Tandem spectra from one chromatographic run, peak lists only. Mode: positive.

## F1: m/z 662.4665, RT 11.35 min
87.0513 760
115.0802 612
117.0952 999
157.1285 563
175.1366 634
410.2645 569
505.3273 540
511.3296 573
526.3405 665
660.1934 717

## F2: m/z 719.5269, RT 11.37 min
117.0967 999
175.1381 819
389.2545 686
433.2811 612
438.2902 594
447.2954 681
467.3122 602
489.3261 764
505.3387 670
665.4484 598

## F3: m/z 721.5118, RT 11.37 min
117.0961 834
409.2737 853
431.2838 829
447.2968 999
460.3067 905
467.3109 747
489.3237 797
505.3385 792
665.4489 740
679.4633 794

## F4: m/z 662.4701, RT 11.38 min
99.0871 521
115.0815 538
117.0963 999
133.0917 599
175.1385 651
446.2903 441
453.2968 479
511.3456 460
526.3478 545
592.3843 599

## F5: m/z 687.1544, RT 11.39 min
389.2530 767
409.2705 795
438.2911 927
447.2964 999
467.3122 676
496.3340 720
505.3368 794
563.3793 621
621.4216 745
679.4606 984

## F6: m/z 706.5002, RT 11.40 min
389.2533 807
409.2711 818
438.2913 960
447.2949 999
496.3333 774
505.3387 698
563.3779 691
679.4612 722
686.8057 958
687.1378 861

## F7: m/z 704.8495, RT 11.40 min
117.0962 668
389.2519 673
438.2905 794
447.2940 683
505.3386 676
563.3796 617
621.4203 602
679.4610 635
701.8162 999
702.1496 617

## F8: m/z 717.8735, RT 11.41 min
117.0957 999
175.1367 807
402.2621 791
409.2691 805
433.2792 881
438.2907 856
447.2957 978
460.3041 976
467.3122 872
489.3250 816

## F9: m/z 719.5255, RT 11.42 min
117.0958 999
175.1369 857
431.2806 836
433.2787 862
447.2941 801
460.3027 803
467.3106 823
489.3209 947
563.3766 800
679.4606 823

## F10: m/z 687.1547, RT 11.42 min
389.2518 856
409.2685 833
438.2899 999
447.2928 922
467.3090 682
496.3321 906
505.3347 937
563.3751 790
621.4169 706
679.4600 930

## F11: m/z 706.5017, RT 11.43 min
380.2472 707
389.2523 846
409.2679 920
438.2899 934
447.2941 967
467.3092 999
496.3302 860
505.3345 949
621.4183 813
679.4600 926

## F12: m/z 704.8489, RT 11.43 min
117.0959 813
389.2523 631
409.2700 727
438.2887 787
447.2942 999
467.3096 932
505.3335 793
563.3759 742
621.4207 817
679.4598 845

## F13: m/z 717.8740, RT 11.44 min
117.0959 973
402.2614 930
409.2691 948
431.2801 973
433.2778 999
447.2946 926
460.3025 988
467.3105 959
489.3212 886
679.4590 880

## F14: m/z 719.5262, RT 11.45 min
117.0957 999
402.2614 596
409.2692 583
438.2885 585
447.2935 831
489.3214 637
505.3356 568
563.3782 578
621.4178 632
679.4604 612

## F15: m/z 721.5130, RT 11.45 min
402.2610 794
409.2689 835
431.2804 919
438.2904 999
447.2949 831
460.3044 922
467.3109 724
489.3233 804
518.3441 756
665.4466 739

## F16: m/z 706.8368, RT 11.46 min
380.2482 654
389.2532 659
409.2692 848
438.2903 999
447.2945 823
467.3110 922
496.3314 804
505.3353 722
621.4204 725
679.4595 821

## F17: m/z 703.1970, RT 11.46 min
389.2520 827
409.2689 779
438.2895 787
447.2938 999
467.3107 820
496.3297 719
505.3367 893
563.3768 717
621.4186 800
679.4604 947

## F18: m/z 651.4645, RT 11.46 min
117.0923 669
133.0900 675
175.1378 999
402.2635 847
417.2680 806
468.3019 666
496.3339 761
511.3387 718
525.3529 672
562.3709 752

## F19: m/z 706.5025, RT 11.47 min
389.2530 700
409.2692 839
438.2885 974
447.2928 941
467.3101 999
496.3301 823
505.3345 780
563.3756 754
621.4180 813
679.4594 928

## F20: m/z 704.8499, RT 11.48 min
389.2525 719
409.2687 725
438.2881 859
447.2932 999
467.3089 898
496.3301 726
505.3345 771
563.3759 804
621.4171 761
679.4596 877

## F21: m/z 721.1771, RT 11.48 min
117.0953 979
402.2608 812
409.2682 794
431.2817 925
433.2764 879
438.2885 858
447.2929 785
460.3006 999
467.3087 961
489.3224 822

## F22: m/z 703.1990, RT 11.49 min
389.2518 718
409.2682 885
438.2885 934
447.2932 999
467.3083 892
496.3308 778
505.3341 821
563.3759 723
621.4171 762
679.4592 972

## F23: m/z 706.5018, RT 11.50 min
389.2524 738
409.2690 853
438.2898 987
447.2944 999
467.3112 936
496.3307 789
505.3356 843
563.3763 752
621.4182 835
679.4608 988

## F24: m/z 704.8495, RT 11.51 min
389.2527 782
409.2687 807
438.2905 965
447.2943 998
467.3101 780
496.3309 754
505.3347 870
563.3768 852
621.4188 878
679.4609 999

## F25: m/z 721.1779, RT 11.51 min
117.0956 921
431.2809 984
433.2777 811
447.2945 850
460.3031 871
467.3106 868
489.3213 988
496.3321 999
505.3339 895
518.3446 904

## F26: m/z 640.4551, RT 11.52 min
117.0948 754
157.1270 784
395.2502 787
410.2593 748
438.2892 835
496.3278 737
504.3256 859
511.3384 999
519.3359 942
533.3474 764

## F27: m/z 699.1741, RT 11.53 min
117.0959 919
175.1375 615
389.2547 763
438.2905 764
447.2948 999
467.3116 721
505.3383 911
563.3796 803
621.4219 819
679.4626 728

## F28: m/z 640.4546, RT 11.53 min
117.0969 999
380.2513 999
431.2910 875
438.2931 829
447.2951 755
489.3193 845
489.8269 812
525.3570 835
540.3574 765
563.3740 799

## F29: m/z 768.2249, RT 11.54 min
99.0854 505
117.0962 999
157.1275 505
175.1374 623
405.2475 488
447.2977 515
467.3109 492
505.3354 592
563.3806 608
737.5085 657

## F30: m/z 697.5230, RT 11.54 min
117.0961 969
175.1366 637
389.2533 759
409.2695 656
438.2917 906
447.2950 999
467.3116 778
505.3369 805
563.3799 630
621.4227 627

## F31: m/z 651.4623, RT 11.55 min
117.0971 999
389.2519 571
409.2734 584
438.2910 469
447.2887 548
467.3085 631
496.3311 594
525.3516 635
554.3772 613
563.3790 449

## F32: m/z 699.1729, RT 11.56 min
117.0961 905
175.1374 693
389.2534 652
438.2913 588
447.2961 999
467.3112 660
505.3365 909
563.3779 774
621.4216 725
679.4623 735

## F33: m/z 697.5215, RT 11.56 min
117.0960 999
175.1381 679
389.2532 715
409.2707 877
438.2907 976
447.2952 880
467.3102 699
496.3338 718
505.3373 729
621.4197 629

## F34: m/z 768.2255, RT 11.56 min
117.0968 999
157.1276 672
175.1380 699
233.1788 772
446.2881 759
447.2936 699
504.3285 583
562.3732 682
679.4615 665
737.5044 697

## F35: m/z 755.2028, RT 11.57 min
117.0960 741
424.2753 564
438.2908 541
447.2947 668
453.2966 678
467.3142 540
482.3171 864
679.4583 594
706.1512 940
706.4887 999

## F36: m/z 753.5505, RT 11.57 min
117.0967 924
175.1371 908
438.2926 608
447.2972 670
453.2963 800
467.3102 577
482.3203 651
706.1553 664
706.4902 999
737.5015 607

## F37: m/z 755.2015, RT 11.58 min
117.0958 873
409.2707 764
424.2751 766
447.2939 867
453.2963 862
467.3101 999
482.3144 794
511.3360 829
706.1534 930
706.4864 937

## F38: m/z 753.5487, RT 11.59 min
117.0960 960
157.1275 774
175.1375 799
419.2639 689
438.2885 816
447.2966 810
453.2952 802
706.1544 999
706.4872 927
706.8206 729

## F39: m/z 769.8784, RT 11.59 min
117.0960 999
175.1370 690
409.2689 682
438.2906 735
447.2913 687
496.3307 690
504.3301 836
562.3702 696
679.4578 772
737.5052 716

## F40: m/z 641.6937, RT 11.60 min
117.0954 816
380.2480 593
431.2808 536
438.2881 614
447.2899 685
467.3058 803
496.3254 648
505.3242 561
525.3506 999
563.3651 863

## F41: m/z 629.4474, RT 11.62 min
402.2617 796
409.2721 672
438.2865 745
447.2948 869
460.3006 626
467.3088 999
489.3241 731
518.3483 722
525.3513 649
547.3713 635

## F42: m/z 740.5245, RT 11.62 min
117.0960 738
402.2614 939
431.2794 756
438.2873 787
460.3065 817
489.3257 999
547.3665 734
720.8279 828
723.4866 803
737.4968 938

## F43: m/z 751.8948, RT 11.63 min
115.0799 747
117.0962 889
409.2712 763
424.2752 746
438.2882 770
453.2955 770
467.3111 810
482.3166 999
511.3403 798
706.4882 799

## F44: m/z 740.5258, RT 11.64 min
117.0961 669
380.2498 683
409.2703 727
431.2822 999
438.2918 627
460.3051 845
489.3219 594
505.3379 619
679.4613 646
737.5019 687

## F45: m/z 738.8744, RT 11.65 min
117.0965 999
175.1374 842
409.2663 767
431.2850 759
447.2927 903
467.3139 833
489.3252 836
505.3372 819
621.4220 764
679.4656 875

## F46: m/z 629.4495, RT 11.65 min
117.0940 693
409.2698 884
438.2875 651
467.3096 977
496.3397 999
496.8367 717
518.3483 640
525.3541 624
554.3718 725
570.3774 742

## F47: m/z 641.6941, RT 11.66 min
313.2025 682
380.2470 740
402.2635 767
409.2681 680
438.2918 751
467.3106 999
496.3326 758
525.3495 625
554.3757 618
563.3664 781

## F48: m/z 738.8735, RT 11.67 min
117.0955 999
175.1366 749
389.2530 721
409.2682 697
431.2816 854
438.2898 626
447.2947 726
467.3101 696
496.3315 636
621.4196 603

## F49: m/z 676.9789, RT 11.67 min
99.0837 683
117.0967 999
157.1266 743
175.1379 838
405.2498 632
424.2750 738
497.3233 683
511.3357 628
562.3661 736
674.4470 641

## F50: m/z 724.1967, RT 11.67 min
438.2892 303
447.2945 301
467.3097 296
706.1494 572
706.4847 407
706.8227 264
720.8260 596
721.1610 999
721.4957 726
721.8278 382

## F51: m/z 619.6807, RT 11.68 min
117.0968 549
380.2521 543
409.2729 591
431.2809 600
432.2670 696
438.2908 816
467.3078 558
496.3323 999
519.3358 570
525.3520 696

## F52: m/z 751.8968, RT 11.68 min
99.0857 626
117.0959 808
157.1264 677
438.2918 798
467.3142 678
511.3380 761
540.3599 620
725.8331 999
726.1721 715
737.5020 687

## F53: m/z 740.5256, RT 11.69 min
117.0953 880
402.2603 922
431.2787 999
438.2867 858
447.2926 807
460.3015 948
467.3065 837
489.3211 988
496.3268 878
737.5009 925

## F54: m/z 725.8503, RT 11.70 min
117.0954 581
380.2449 543
409.2664 696
438.2906 674
447.2935 642
467.3091 703
496.3311 560
679.4574 668
706.1489 824
706.4835 999

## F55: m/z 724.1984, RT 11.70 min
409.2672 747
438.2898 658
447.2934 744
467.3078 679
496.3292 633
505.3324 764
621.4167 645
720.8265 682
721.1569 999
721.4928 744

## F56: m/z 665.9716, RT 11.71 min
117.0963 844
133.0908 786
175.1376 808
226.9544 737
410.2570 717
417.2638 795
432.2705 743
504.3286 999
562.3638 760
663.4445 872

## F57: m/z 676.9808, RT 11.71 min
99.0852 895
175.1355 932
409.7645 811
438.2863 999
447.2860 807
467.3099 807
482.3159 950
489.3207 932
496.3316 880
525.3480 820

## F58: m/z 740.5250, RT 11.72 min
117.0952 865
409.2694 805
431.2810 864
433.2782 786
438.2887 887
460.3006 999
467.3105 802
489.3194 905
723.4853 797
737.5016 941

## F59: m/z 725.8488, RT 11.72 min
380.2481 606
389.2515 620
409.2673 709
438.2883 999
447.2931 790
467.3096 782
496.3298 701
505.3330 694
621.4172 726
679.4586 762

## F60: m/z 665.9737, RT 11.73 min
175.1377 984
226.9538 848
417.2608 853
438.2882 853
475.3008 949
496.3307 858
504.3258 838
525.3502 795
533.3465 999
562.3773 863

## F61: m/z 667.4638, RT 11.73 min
117.0947 681
175.1356 473
438.2867 479
453.2945 485
475.3105 482
504.3248 471
540.3525 462
541.3483 516
584.3852 500
665.9492 999

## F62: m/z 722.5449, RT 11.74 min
389.2522 551
409.2689 820
438.2885 999
447.2924 765
467.3091 900
496.3291 664
505.3338 585
525.3515 547
563.3765 634
679.4580 720

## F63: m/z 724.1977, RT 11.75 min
117.0954 761
380.2475 689
409.2675 896
438.2875 999
447.2910 982
467.3092 940
496.3315 719
505.3353 707
621.4163 832
679.4579 916

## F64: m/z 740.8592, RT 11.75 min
117.0956 750
402.2597 822
409.2679 974
431.2799 979
438.2884 999
460.3013 929
489.3214 818
496.3297 854
518.3406 858
737.4966 884

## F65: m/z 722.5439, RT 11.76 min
380.2462 650
389.2503 649
409.2687 851
438.2879 999
447.2928 953
467.3095 888
496.3303 820
505.3348 673
563.3759 630
679.4583 767

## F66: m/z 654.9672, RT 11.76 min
115.0796 739
117.0975 802
175.1393 808
504.3264 709
511.3395 721
540.3513 883
555.3617 831
651.4356 999
652.4273 878
652.9365 875

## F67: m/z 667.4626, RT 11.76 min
99.0852 666
117.0946 711
226.9543 586
409.2679 547
438.2866 739
446.2857 650
467.3081 611
496.3284 544
525.3499 567
665.9529 999

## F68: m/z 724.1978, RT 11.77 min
389.2523 743
409.2675 919
438.2903 978
447.2931 853
467.3111 999
496.3313 859
505.3341 786
563.3748 772
621.4166 810
679.4598 916

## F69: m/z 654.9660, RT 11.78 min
133.0896 844
438.2904 831
447.2840 921
453.2976 915
461.2966 901
468.3021 996
482.3168 999
504.3293 878
548.3520 811
652.4353 935

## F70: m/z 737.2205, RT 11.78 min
117.0957 712
409.2708 725
431.2807 878
438.2903 798
447.2936 999
460.3034 791
467.3107 809
489.3214 783
518.3428 732
679.4586 699

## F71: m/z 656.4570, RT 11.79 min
117.0954 868
417.2663 931
424.2749 899
453.2932 810
482.3102 999
526.3452 980
540.3565 923
562.3696 685
584.3807 685
651.4288 790

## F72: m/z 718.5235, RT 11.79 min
117.0961 999
175.1366 932
389.2529 820
409.2703 721
438.2900 900
447.2947 998
467.3123 876
505.3354 971
563.3754 814
621.4172 817

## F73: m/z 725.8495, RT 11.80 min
389.2551 721
409.2711 886
438.2919 912
447.2962 737
467.3128 999
496.3333 838
505.3368 689
525.3540 655
621.4204 706
679.4646 772

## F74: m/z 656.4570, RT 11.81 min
117.0957 999
157.1271 527
409.2698 662
417.2635 638
482.3155 787
496.3347 648
555.3650 576
563.3763 625
569.3831 609
577.3840 536

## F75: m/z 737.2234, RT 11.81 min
117.0969 925
402.2633 714
431.2846 999
438.2907 977
460.3029 745
467.3131 849
489.3257 942
505.3383 676
547.3658 664
679.4609 686

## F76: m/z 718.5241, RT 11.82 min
117.0959 972
175.1373 747
409.2709 720
438.2921 801
447.2956 999
467.3119 795
496.3340 721
505.3378 830
563.3806 834
679.4614 805

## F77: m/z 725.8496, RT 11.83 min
389.2553 654
409.2724 888
438.2923 999
447.2971 790
467.3139 986
496.3349 871
505.3384 677
525.3563 677
621.4210 652
679.4643 805

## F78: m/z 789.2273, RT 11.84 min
388.2459 848
417.2679 835
496.3301 959
504.3293 899
505.3367 999
533.3551 793
591.3978 823
679.4613 930
725.8370 896
740.5128 812

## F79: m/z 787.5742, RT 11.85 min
117.0970 843
157.1254 862
389.2560 777
446.2906 928
475.3121 791
496.3365 779
504.3330 905
505.3406 812
533.3535 999
621.4232 882

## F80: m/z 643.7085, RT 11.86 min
117.0950 999
175.1392 766
402.2641 702
424.2782 957
438.2911 830
482.3172 759
504.3272 741
640.4152 985
640.9240 914
641.4194 882

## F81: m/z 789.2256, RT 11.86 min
117.0959 999
380.2481 609
389.2555 614
438.2952 713
446.2899 611
447.2950 644
504.3311 801
562.3773 656
725.4998 660
725.8386 640

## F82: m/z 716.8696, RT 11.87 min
389.2527 482
409.2705 502
438.2943 711
447.2955 532
467.3133 556
563.3817 507
714.4813 519
714.7345 999
714.9802 811
715.2343 488

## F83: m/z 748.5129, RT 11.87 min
725.5006 816
725.8357 999
726.1699 684
726.5046 340
726.8380 175
727.1745 60
744.4999 36
744.8499 65
745.1824 93
745.5109 86

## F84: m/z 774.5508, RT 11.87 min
175.1365 286
424.2747 366
453.2967 427
467.3139 416
496.3337 280
511.3393 281
725.5014 999
725.8369 919
726.1705 600
737.5056 377

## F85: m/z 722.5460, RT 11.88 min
389.2543 632
409.2700 814
438.2914 999
447.2956 788
467.3120 913
496.3333 791
505.3373 609
525.3530 629
621.4205 629
679.4615 752

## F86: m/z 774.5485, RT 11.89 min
117.0965 451
438.2911 408
467.3129 433
482.3184 472
496.3317 451
511.3362 552
725.5012 724
725.8363 999
726.1700 542
737.5015 412

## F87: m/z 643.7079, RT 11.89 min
157.1286 847
380.2478 999
409.2695 838
425.2617 721
447.2914 792
496.3309 951
526.8475 795
612.4191 753
640.9174 757
641.4130 944

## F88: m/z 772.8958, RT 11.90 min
117.0959 572
409.2722 526
424.2741 511
453.2976 639
482.3175 543
505.3387 531
569.3792 557
725.4987 968
725.8337 999
726.1689 818

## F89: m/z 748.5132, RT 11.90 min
725.5016 822
725.8351 999
726.1696 636
726.5050 343
726.8358 163
727.1711 53
744.8469 136
745.1805 118
745.5154 102
745.8462 50

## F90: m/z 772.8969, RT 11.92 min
117.0959 999
175.1364 566
438.2918 639
447.2980 579
453.2950 656
482.3172 687
725.4993 845
725.8342 881
726.1698 730
737.5057 646

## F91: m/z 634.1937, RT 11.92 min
117.0961 690
158.9705 853
226.9548 999
424.2760 544
431.2834 606
468.3118 641
505.3352 504
511.3411 536
540.3570 517
631.4023 772

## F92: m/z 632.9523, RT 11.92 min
117.0961 387
158.9709 472
226.9563 999
453.2917 400
460.3049 569
467.3167 377
511.3460 425
548.3633 394
630.4244 673
631.4043 483

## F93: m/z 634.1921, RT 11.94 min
158.9704 819
226.9563 999
388.2464 625
409.2698 628
467.8163 623
496.8357 766
505.3338 692
511.3501 615
583.3943 671
631.3999 639

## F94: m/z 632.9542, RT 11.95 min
158.9671 542
226.9553 999
388.2495 614
424.2766 609
431.2835 565
432.2765 565
438.2907 511
504.3389 550
583.3997 575
631.4194 652

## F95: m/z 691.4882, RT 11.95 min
117.0961 884
133.0924 612
175.1376 518
447.2807 548
526.3480 525
577.3794 505
584.3904 510
688.9706 743
689.2133 884
689.4567 999

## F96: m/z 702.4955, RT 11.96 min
117.0957 883
175.1362 674
226.9563 856
403.2525 565
424.2776 820
461.3001 598
489.3289 565
525.3550 638
681.9641 999
682.4496 589

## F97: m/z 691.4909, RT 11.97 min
117.0963 999
133.0915 596
175.1379 539
453.2978 468
526.3365 482
533.3527 629
563.3757 545
613.4042 509
688.9569 617
689.2178 645

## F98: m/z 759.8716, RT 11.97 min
117.0958 999
175.1373 667
409.2720 789
438.2889 643
447.3003 641
460.3051 765
467.3116 891
489.3289 740
496.3326 713
737.5024 849

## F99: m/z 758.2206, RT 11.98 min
117.0965 901
157.1268 781
175.1361 895
409.2742 761
431.2845 839
438.2939 797
467.3118 822
505.3372 825
665.4467 755
679.4630 999

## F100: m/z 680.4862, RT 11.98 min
117.0963 385
410.2599 294
468.3086 368
677.4133 700
677.7185 364
677.9581 999
678.1996 850
678.4520 935
678.7130 414
678.9556 367

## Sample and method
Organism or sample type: Mus musculus
Acquired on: impact
Preparation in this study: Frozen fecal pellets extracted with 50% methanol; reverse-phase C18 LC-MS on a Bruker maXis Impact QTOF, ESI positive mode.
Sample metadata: latitude and longitude as deposited: 32.84 N, 117.26 W; treatment: Trypanosoma cruzi infection (CL+Luc); infection phase: post; time: day 14 post-infection; material: feces; method: LC-MS C18 positive ESI, maXis Impact; health: Chagas disease (infected); extract: 50% methanol
